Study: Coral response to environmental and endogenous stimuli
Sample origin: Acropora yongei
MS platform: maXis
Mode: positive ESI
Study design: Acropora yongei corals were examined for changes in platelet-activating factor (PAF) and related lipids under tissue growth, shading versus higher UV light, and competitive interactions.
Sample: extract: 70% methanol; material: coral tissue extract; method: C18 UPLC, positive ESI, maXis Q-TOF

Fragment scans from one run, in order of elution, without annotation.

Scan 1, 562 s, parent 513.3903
90.9788 617
106.9487 632
132.9870 411
139.0304 735
143.0697 529
158.9641 823
175.0327 235
240.8940 735
297.2469 661
385.9636 764
401.2191 514
420.2391 999
421.2433 235
423.7755 749
424.2713 544
443.3250 397
443.7777 323
444.3187 808
447.3358 411
493.4156 779
505.4282 690
511.3064 544
511.3565 749
511.3948 764
511.4864 500

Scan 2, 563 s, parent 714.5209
90.9789 62
91.0549 73
124.1095 64
148.1197 69
153.1241 69
233.2234 220
245.2251 135
247.2398 67
250.2575 89
253.1072 63
254.2535 127
255.2489 72
262.2531 999
263.2515 345
272.2598 100
280.2590 162
281.2583 112
368.3179 70
469.2850 64
500.4833 118
504.4705 129
505.4782 120
507.2781 67
514.8680 74
515.3740 72
516.4771 754
517.4780 167
518.4972 356
519.4879 104
520.5106 69
534.4852 425
534.5427 66
535.4899 126
671.4869 63
696.5372 114
697.5504 75

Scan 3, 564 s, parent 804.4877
162.1409 87
184.0773 164
185.0701 95
242.9278 104
243.9339 80
247.1960 95
270.1172 85
276.2286 89
277.1721 87
291.0284 84
336.9275 94
363.2881 95
393.2887 127
410.3396 92
413.2681 89
418.3578 197
422.3881 79
423.3867 95
425.3669 85
430.9243 177
431.3029 165
434.3412 89
489.9121 112
588.5400 80
589.5477 85
634.8792 92
652.9073 89
668.3654 90
690.3743 80
736.5316 999
737.5386 419
737.6221 94
738.5487 132
739.5561 92
757.3676 89
802.6287 104

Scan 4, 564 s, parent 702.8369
158.9632 141
164.1159 135
184.0589 161
200.9623 108
208.0084 138
226.7630 133
226.9510 999
227.9459 221
228.9680 146
237.1251 143
242.1158 161
242.9216 135
250.0484 143
256.8858 128
285.2517 110
294.9342 264
310.9479 135
335.1486 108
341.3031 118
360.3256 113
362.9234 432
363.0015 181
363.2745 158
365.0709 151
373.1768 120
393.6613 118
438.3529 128
444.2603 135
520.4874 113
572.8771 163
601.3698 120
634.8591 128
658.4518 120
683.4995 163
700.4454 115
700.4901 173

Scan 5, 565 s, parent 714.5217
119.0868 137
142.1595 144
148.1221 155
151.0698 148
196.0777 151
197.0794 146
197.9884 144
208.2122 137
226.9486 185
234.2360 146
245.2305 209
247.2397 188
249.1743 213
250.2483 148
251.2520 137
262.2510 953
263.2556 267
272.2567 334
280.2650 422
307.9650 141
312.2503 146
443.3198 151
476.4776 139
501.4587 167
504.4783 341
507.3811 153
516.4781 999
517.4808 466
518.4935 482
520.4944 137
521.3185 141
534.4864 614
535.4911 236
536.5158 174
557.2797 132
696.5394 366

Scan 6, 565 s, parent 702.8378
123.0807 82
129.0689 81
175.0381 72
226.9508 999
227.9572 104
293.1337 72
294.9395 119
295.9515 68
312.2758 78
313.2719 107
321.1726 67
326.1781 89
341.3055 82
351.1817 82
362.9247 176
362.9824 70
363.2980 75
363.9310 71
365.2990 64
366.9250 97
407.3055 104
409.3484 64
430.8351 78
430.9103 82
492.7043 89
523.4838 67
562.5303 61
567.3552 61
615.4531 67
617.3851 66
628.9157 86
638.4323 83
659.3197 68
660.3271 77
687.4854 67
699.4975 70

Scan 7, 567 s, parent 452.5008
96.0475 999
133.0973 455
187.0299 710
200.9481 455
228.1976 544
274.9697 366
279.1602 621
307.1517 655
323.1479 477
350.0376 477
382.1688 444
413.2553 500
415.3658 533
450.3506 433

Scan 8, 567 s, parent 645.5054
123.1179 67
126.0329 135
137.0567 81
158.9631 154
230.0376 68
232.0402 74
252.2649 67
262.2515 97
263.2525 78
264.2667 613
265.2717 241
273.1339 67
279.1695 100
280.2604 158
280.2912 71
294.9381 68
313.2780 85
317.1010 81
323.1221 83
347.3016 69
389.3050 71
446.9098 87
500.4763 100
501.3281 81
502.4980 669
503.5014 151
506.4253 68
519.4930 105
520.5036 999
521.5096 496
522.5117 235
547.4163 117
564.8015 86
625.5347 68
643.4057 92
643.4841 112

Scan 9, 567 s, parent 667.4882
104.1048 293
130.0131 316
135.0418 289
148.0122 884
158.9681 243
226.9494 609
251.1913 234
259.9146 229
262.2460 385
276.9195 261
282.9932 220
285.0593 247
299.1227 234
337.1077 307
362.9239 220
378.9028 247
414.8985 261
430.9000 252
441.9172 280
446.2537 234
465.2698 225
512.4619 257
520.5087 234
542.4841 999
542.5727 252
543.4907 344
544.4919 238
545.4971 238
558.5129 257
560.5020 564
561.4877 380
598.4141 298
624.3755 225
631.3819 302
665.4753 339
665.5069 380

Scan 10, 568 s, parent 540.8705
121.0640 164
129.9882 46
137.0846 172
153.0917 113
174.9402 108
183.1361 113
197.9795 140
200.1950 140
200.9507 999
200.9786 162
201.0463 62
201.9617 242
202.1087 73
202.9868 145
217.1592 178
226.9451 148
261.0420 129
265.9654 110
269.9529 105
270.9806 116
271.0264 129
313.2639 148
337.1588 86
366.2382 132
373.3103 94
381.1919 121
416.9725 129
473.3103 105
480.3069 156
495.4368 100
513.2286 94
523.4550 105
524.3433 102
537.6100 113
539.2956 162
539.3603 105

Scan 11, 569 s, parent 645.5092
163.1485 81
180.0739 92
216.9283 98
226.9573 119
264.2682 300
265.2686 171
265.3012 79
265.9565 75
280.2626 456
282.2719 75
306.1726 76
330.2416 82
339.0518 82
372.2652 98
377.2748 78
390.3436 85
487.3211 76
500.4867 242
501.4947 122
502.4963 385
503.5040 389
504.5004 167
506.5568 74
508.3590 74
518.4918 283
519.4975 112
520.5112 999
521.5121 272
522.5125 174
547.4468 125
591.2905 76
605.3491 103
627.5149 125
642.4510 83
642.5545 144
643.5538 81

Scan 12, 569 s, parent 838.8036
90.9789 131
139.0306 115
158.9586 120
184.0743 125
226.9493 524
227.2398 106
227.9603 113
245.0573 148
294.9400 353
296.9968 122
303.0846 106
312.9480 143
353.9096 118
362.9221 457
381.2941 122
383.3215 122
399.3679 115
411.1706 136
418.2346 134
424.3660 115
430.9124 999
432.3734 138
432.9304 134
479.3232 111
489.2385 125
498.9020 235
500.3142 148
500.9121 115
542.3519 108
567.9156 143
633.3257 118
645.5496 111
656.5637 129
768.5959 251
800.4000 134
836.5179 111
